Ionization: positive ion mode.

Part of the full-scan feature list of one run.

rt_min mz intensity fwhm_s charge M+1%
15.70 799.534 7.4e1 11 - -
15.73 550.533 6.3e1 11 - -
15.75 578.562 6.8e1 17 - -
15.76 564.551 7.3e1 9 - -
15.81 536.516 6.0e1 14 - -
15.83 576.547 6.1e1 14 - -
15.84 395.223 6.2e1 3 - -
15.86 594.593 7.3e1 22 - -
15.86 552.550 7.2e1 36 - -
15.86 590.567 7.1e1 15 - -
15.86 608.607 6.7e1 7 - -
15.87 550.527 6.0e1 7 1 54
15.89 441.315 7.3e1 5 - -
15.89 634.630 6.2e1 4 - -
15.90 580.580 8.6e1 20 - -
15.91 608.603 7.0e1 3 - -
15.91 582.593 6.5e1 21 - -
15.92 622.625 7.4e1 60 - -
15.94 594.594 8.9e1 40 - -
15.94 634.620 6.4e1 11 - -
15.96 441.309 6.2e1 9 - -
15.97 592.577 8.3e1 42 - -
15.98 937.583 2.3e2 9 1 48
16.00 813.511 1.1e2 6 1 49
16.01 284.295 1.4e2 5 - -
16.02 564.547 7.2e1 20 - -
16.03 600.414 8.1e1 5 1 53
16.03 550.533 6.0e1 17 - -
16.04 568.579 6.5e1 29 1 48
16.04 576.549 6.3e1 10 - -
16.05 599.412 9.4e1 4 - -
16.05 566.566 7.9e1 25 - -
16.05 582.600 6.2e1 5 - -
16.06 367.282 8.5e1 4 1 24
16.06 554.561 6.8e1 45 - -
16.06 590.558 6.6e1 7 - -
16.07 310.308 7.1e2 6 1 29
16.07 648.645 6.0e1 17 - -
16.08 578.562 7.9e1 38 - -
16.09 580.579 8.6e1 9 - -
16.10 610.624 6.3e1 21 - -
16.10 632.611 6.1e1 13 1 62
16.11 564.553 6.0e1 4 - -
16.12 618.594 6.8e1 26 - -
16.12 638.651 6.0e1 33 1 41
16.15 650.655 6.3e1 9 - -
16.18 620.609 7.4e1 41 - -
16.18 590.556 6.6e1 6 1 55
16.18 596.607 6.3e1 12 - -
16.19 634.627 6.5e1 17 - -
16.19 618.599 6.2e1 13 - -
16.22 336.325 2.0e2 4 1 25
16.22 606.594 8.8e1 30 1 52
16.22 566.557 7.4e1 3 - -
16.22 582.589 6.6e1 10 - -
16.25 606.600 8.1e1 6 - -
16.25 585.431 7.7e1 4 1 33
16.25 608.610 7.4e1 20 - -
16.25 582.594 6.5e1 7 - -
16.25 601.420 6.0e1 4 - -
16.26 601.428 7.0e1 4 - -
16.26 590.567 5.9e1 8 - -
16.27 636.638 6.4e1 27 - -
16.29 580.575 8.0e1 15 - -
16.30 633.149 1.1e2 3 - -
16.30 566.562 7.5e1 17 - -
16.30 606.590 7.5e1 6 - -
16.30 604.569 7.1e1 6 - -
16.30 662.656 6.0e1 49 - -
16.30 634.154 7.5e1 3 - -
16.30 646.623 6.0e1 13 - -
16.32 608.607 7.6e1 15 - -
16.34 596.609 6.0e1 12 - -
16.35 604.576 7.4e1 7 1 61
16.35 144.984 7.2e1 41 - -
16.35 607.291 8.9e1 4 1 36
16.35 650.656 6.4e1 11 - -
16.36 564.548 6.6e1 11 - -
16.37 620.607 7.7e1 12 - -
16.40 592.580 7.5e1 16 - -
16.40 568.579 6.5e1 10 - -
16.43 590.563 5.9e1 10 - -
16.44 552.547 6.8e1 18 - -
16.45 604.579 6.0e1 7 - -
16.46 616.576 6.3e1 20 - -
16.48 538.529 5.9e1 7 1 45
16.49 578.559 6.8e1 6 - -
16.49 580.581 6.7e1 2 - -
16.49 634.621 6.7e1 12 - -
16.50 606.588 7.3e1 7 - -
16.55 578.498 6.8e1 4 - -
16.56 592.516 7.1e1 5 - -
16.56 618.522 6.0e1 3 - -
16.57 608.536 6.2e1 3 - -
16.57 594.528 7.1e1 10 - -
16.57 622.550 6.8e1 5 - -
16.57 566.500 6.8e1 6 - -
16.57 564.488 6.3e1 3 - -
16.57 604.502 6.3e1 4 - -
16.59 226.940 6.0e1 10 - -
16.61 101.072 1.3e2 88 - -
16.61 578.506 7.4e1 9 - -
16.62 606.533 7.0e1 6 - -
16.62 608.544 6.6e1 4 - -
16.65 610.558 6.2e1 7 - -
16.65 566.507 6.0e1 4 - -
16.66 618.530 6.1e1 7 - -
16.69 413.231 1.2e3 5 1 33
16.69 803.460 2.8e2 4 - -
16.69 804.454 1.3e2 4 - -
16.70 149.022 1.1e2 5 - -
16.70 606.534 8.2e1 8 - -
16.71 391.256 3.7e2 5 - -
16.71 650.580 6.2e1 6 - -
16.72 393.267 2.8e2 4 1 28
16.72 610.126 1.1e2 10 1 54
16.73 608.557 6.2e1 7 - -
16.74 608.547 8.4e1 7 1 57
16.74 634.568 6.3e1 15 - -
16.75 620.548 8.2e1 15 - -
16.75 596.557 6.9e1 4 - -
16.75 265.951 6.5e1 10 - -
16.78 618.542 6.4e1 5 - -
16.79 592.525 8.4e1 11 1 48
16.79 636.580 6.8e1 8 - -
16.81 624.582 6.2e1 5 - -
16.84 580.520 7.1e1 18 - -
16.84 265.951 5.9e1 4 - -
16.87 580.531 7.2e1 10 - -
16.87 568.533 5.9e1 4 - -
16.88 592.520 7.8e1 7 - -
16.90 618.538 6.6e1 6 - -
16.90 552.496 6.4e1 25 1 48
16.92 566.515 7.1e1 16 - -
16.94 536.122 9.6e1 7 - -
16.96 265.951 7.5e1 10 - -
16.96 604.529 6.9e1 8 - -
16.97 648.585 6.8e1 7 - -
16.97 226.941 6.7e1 7 - -
16.99 594.532 7.3e1 13 - -
16.99 636.579 7.0e1 5 - -
16.99 582.539 6.0e1 2 - -
17.01 957.460 4.8e2 4 1 62
17.04 360.301 1.2e2 4 - -
17.05 338.290 2.5e3 2 - -
17.05 339.310 2.1e3 2 - -
17.05 675.616 6.5e2 3 1 52
17.05 338.855 4.8e2 2 - -
17.05 954.521 2.8e2 7 - -
17.05 955.511 2.1e2 6 - -
17.05 406.301 1.4e2 3 - -
17.05 338.760 1.3e2 3 - -
17.05 228.190 1.2e2 5 - -
17.06 959.475 2.3e3 7 1 52
17.06 321.297 4.0e2 4 1 26
17.06 697.599 8.6e1 3 - -
17.07 893.401 2.0e2 10 1 68
17.07 1027.457 1.7e2 8 1 59
17.07 933.427 3.2e2 10 1 54
17.07 853.369 1.6e2 4 - -
17.07 613.440 1.0e2 6 - -
17.07 915.361 8.5e1 10 - -
17.07 413.248 7.0e1 6 - -
17.08 618.536 7.8e1 8 - -
17.08 646.566 6.3e1 17 - -
17.09 632.547 8.7e1 28 - -
17.10 538.481 6.0e1 9 - -
17.11 622.570 9.9e1 34 - -
17.11 854.381 7.7e1 10 - -
17.11 660.578 6.7e1 4 - -
17.11 678.632 6.6e1 5 - -
17.11 646.576 6.6e1 2 - -
17.12 650.601 7.9e1 5 - -
17.12 674.591 6.5e1 12 - -
17.12 630.534 6.1e1 6 - -
17.13 592.526 9.9e1 22 1 54
17.13 620.549 9.7e1 2 - -
17.13 442.270 8.9e1 9 - -
17.14 419.288 1.5e2 11 - -
17.15 596.554 8.6e1 28 - -
17.16 632.558 8.8e1 9 - -
17.16 550.487 7.3e1 10 - -
17.17 594.543 9.7e1 13 - -
17.17 578.517 8.3e1 24 - -
17.17 566.515 7.9e1 9 1 46
17.17 536.473 6.3e1 13 - -
17.18 580.528 9.5e1 25 - -
17.18 662.590 7.9e1 10 - -
17.18 646.564 7.3e1 3 - -
17.18 644.547 6.7e1 10 - -
17.18 606.542 1.0e2 44 - -
17.18 634.568 9.6e1 30 - -
17.18 564.499 7.4e1 21 - -
17.19 638.596 7.4e1 15 - -
17.19 602.509 6.4e1 13 - -
17.19 621.558 6.3e1 20 - -
17.20 562.481 6.2e1 12 - -
17.21 441.268 3.0e2 14 - -
17.21 662.601 8.1e1 9 - -
17.21 610.572 7.9e1 6 - -
17.21 672.580 6.8e1 9 - -
17.21 688.598 6.6e1 6 - -
17.22 620.554 1.0e2 11 - -
17.23 664.601 7.8e1 9 - -
17.23 609.555 6.7e1 9 - -
17.23 783.444 6.3e1 3 - -
17.23 635.567 5.9e1 9 - -
17.23 552.499 7.4e1 15 - -
17.23 616.522 6.9e1 38 - -
17.24 632.550 9.1e1 7 - -
17.24 590.513 7.9e1 14 - -
17.24 554.517 6.9e1 10 - -
17.24 678.614 6.0e1 5 - -
17.25 421.307 9.2e1 7 - -
17.25 399.287 7.8e1 12 - -
17.25 680.635 5.9e1 8 - -
17.26 618.539 9.6e1 19 - -
17.26 582.544 8.7e1 15 - -
17.27 686.392 1.3e2 7 - -
17.27 578.512 9.7e1 8 - -
17.27 646.567 8.4e1 19 - -
17.27 763.453 8.4e1 7 - -
17.28 608.556 9.9e1 31 - -
17.28 648.581 9.0e1 20 - -
17.28 623.558 7.3e1 6 - -
17.28 538.497 6.8e1 11 - -
17.28 694.434 6.4e1 5 - -
17.28 750.458 3.8e2 6 1 52
17.28 764.469 2.0e2 6 1 51
17.28 430.892 6.6e1 6 - -
17.28 692.623 6.4e1 8 - -
17.29 685.376 2.4e2 6 - -
17.29 708.454 1.5e2 6 1 50
17.29 663.404 8.0e1 6 1 56
17.29 630.544 7.5e1 7 - -
17.29 552.508 7.5e1 11 - -
17.29 660.578 7.3e1 12 - -
17.29 443.299 6.9e1 13 1 40
17.30 607.544 6.7e1 6 - -
17.30 442.269 6.6e1 5 - -
17.31 604.527 8.7e1 25 - -
17.31 548.472 5.9e1 21 1 56
17.32 566.512 7.9e1 5 - -
17.32 419.290 7.7e1 8 - -
17.33 265.953 9.3e1 17 - -
17.33 593.531 6.3e1 13 - -
17.34 636.583 1.0e2 43 - -
17.34 421.301 9.6e1 9 - -
17.34 678.619 7.1e1 6 - -
17.34 608.563 1.1e2 5 - -
17.35 578.519 8.8e1 14 - -
17.35 564.504 8.0e1 15 - -
17.35 430.884 6.8e1 15 - -
17.36 662.590 8.1e1 12 - -
17.37 621.384 4.5e2 17 1 42
17.37 540.499 6.1e1 10 - -
17.38 607.534 7.0e1 7 - -
17.38 602.521 6.8e1 8 - -
17.38 630.543 6.1e1 3 - -
17.39 608.552 1.2e2 6 1 54
17.39 610.565 8.9e1 13 - -
17.39 614.503 6.0e1 3 - -
17.40 676.604 7.4e1 17 - -
17.40 568.531 6.8e1 8 - -
17.41 226.946 1.3e2 23 - -
17.41 638.591 7.3e1 4 - -
17.41 684.145 5.9e1 6 - -
17.42 596.557 9.0e1 3 - -
17.42 674.595 6.9e1 5 - -
17.42 704.630 5.9e1 5 - -
17.43 632.556 8.8e1 10 - -
17.43 552.504 7.8e1 6 - -
17.43 619.537 6.7e1 17 - -
17.43 430.887 6.6e1 3 - -
17.44 580.526 9.9e1 6 - -
17.44 158.964 7.7e1 24 - -
17.44 550.491 7.2e1 26 - -
17.44 690.623 6.6e1 7 - -
17.45 622.571 9.5e1 19 - -
17.45 582.548 8.4e1 11 - -
17.45 608.560 1.1e2 5 - -
17.45 566.518 8.7e1 24 - -
17.45 658.562 6.5e1 9 - -
17.47 579.514 6.1e1 8 - -
17.47 672.582 5.9e1 10 - -
17.47 631.536 5.9e1 14 - -
17.48 904.434 1.4e2 4 1 55
17.49 798.448 6.3e3 4 1 30
17.49 1571.889 1.1e3 3 1 99
17.49 865.425 6.2e2 4 1 52
17.49 753.339 5.0e2 4 1 47
17.49 820.514 2.7e2 3 - -
17.49 813.420 2.5e2 4 1 54
17.49 793.357 2.4e2 3 - -
17.49 822.477 2.0e2 5 - -
17.49 725.344 1.1e2 4 - -
17.49 665.296 9.6e1 3 1 42
17.49 1639.880 9.5e1 3 - -
17.49 775.454 9.4e1 2 - -
17.49 839.382 7.8e1 5 - -
17.49 1221.627 6.4e1 4 1 82
17.50 771.395 1.8e3 4 1 44
17.50 792.492 1.7e3 3 1 50
17.50 731.371 1.3e3 3 1 40
17.50 691.344 1.0e3 3 1 37
17.50 613.435 6.0e2 3 - -
17.50 806.496 3.7e2 3 - -
17.50 866.425 3.0e2 6 1 36
17.50 833.393 2.7e2 4 1 55
17.50 766.428 2.0e2 3 - -
17.50 765.372 1.5e2 3 - -
17.50 862.520 1.2e2 3 1 62
17.50 707.335 1.1e2 4 - -
17.50 748.377 1.1e2 5 - -
17.50 767.421 1.0e2 4 - -
17.50 686.420 8.1e1 4 - -
17.50 1001.392 7.7e1 4 - -
17.50 933.414 7.6e1 6 - -
17.50 690.631 6.1e1 6 - -
17.50 787.375 9.6e1 3 - -
17.50 705.331 7.5e1 4 - -
17.51 594.543 8.8e1 5 - -
17.52 1021.548 1.8e2 6 1 61
17.52 664.609 8.4e1 16 1 56
17.52 959.481 6.5e1 14 1 53
17.53 632.551 8.0e1 20 - -
17.53 624.585 7.9e1 11 - -
17.53 593.524 6.0e1 9 - -
17.53 678.616 5.9e1 4 - -
17.53 638.615 5.9e1 4 - -
17.54 578.525 8.2e1 6 - -
17.54 652.609 6.7e1 12 - -
17.54 562.484 6.2e1 9 - -
17.55 650.605 8.6e1 5 - -
17.55 610.577 6.9e1 5 - -
17.56 618.539 9.0e1 19 - -
17.56 564.502 7.1e1 12 - -
17.56 620.557 9.0e1 8 - -
17.56 608.554 8.7e1 6 - -
17.56 576.499 7.7e1 30 1 54
17.56 662.596 7.7e1 18 - -
17.56 644.539 7.6e1 4 - -
17.56 590.511 7.1e1 7 - -
17.56 568.535 6.5e1 9 - -
17.56 538.494 6.2e1 11 - -
17.56 658.562 6.0e1 7 - -
17.57 554.517 6.4e1 12 - -
17.57 562.489 5.9e1 14 - -
17.60 171.183 3.2e2 3 1 13
17.60 100.116 1.8e2 3 - -
17.61 146.983 1.5e2 12 - -
17.61 822.459 8.6e1 10 - -
17.62 959.498 6.3e1 9 - -
17.62 469.894 6.2e1 6 - -
17.64 650.596 7.9e1 5 - -
17.64 605.850 6.9e1 8 - -
17.64 781.121 6.6e1 3 - -
17.64 602.512 6.5e1 14 - -
17.66 974.722 7.8e1 8 - -
17.66 650.589 7.1e1 4 - -
17.67 906.738 9.7e1 8 - -
17.67 620.543 9.1e1 5 - -
17.67 1042.695 6.0e1 3 - -
17.67 430.888 2.6e2 12 - -
17.67 702.805 1.5e2 10 - -
17.68 362.908 1.8e2 12 - -
17.68 770.780 1.5e2 8 - -
17.68 498.865 1.4e2 12 - -
17.68 838.764 1.2e2 11 - -
17.68 608.563 8.2e1 4 - -
17.68 469.899 7.3e1 9 - -
17.68 673.829 6.9e1 7 - -
17.68 580.537 6.8e1 3 - -
17.68 1110.679 6.1e1 9 - -
17.69 634.828 1.4e2 10 - -
17.69 620.555 8.3e1 6 - -
17.69 582.546 6.6e1 3 - -
17.69 676.604 6.5e1 5 - -
17.69 809.786 6.1e1 9 - -
17.70 566.845 1.5e2 8 - -
17.70 692.625 6.5e1 14 - -
17.70 690.610 6.3e1 11 - -
17.70 637.583 5.9e1 10 - -
17.71 226.945 3.4e2 11 - -
17.71 604.532 6.7e1 10 - -
17.72 469.892 8.1e1 8 - -
17.73 673.835 6.3e1 6 - -
17.73 630.539 6.2e1 10 - -
17.74 607.537 7.0e1 7 - -
17.74 596.560 6.7e1 5 - -
17.74 624.592 5.9e1 4 - -
17.75 265.953 1.2e2 16 - -
17.75 608.552 8.6e1 6 1 60
17.75 582.550 6.5e1 4 1 47
17.76 564.508 7.6e1 4 - -
17.76 690.626 6.3e1 4 - -
17.76 401.916 6.2e1 6 - -
17.77 620.564 9.8e1 5 - -
17.77 608.563 9.7e1 4 1 53
17.77 606.544 8.5e1 7 - -
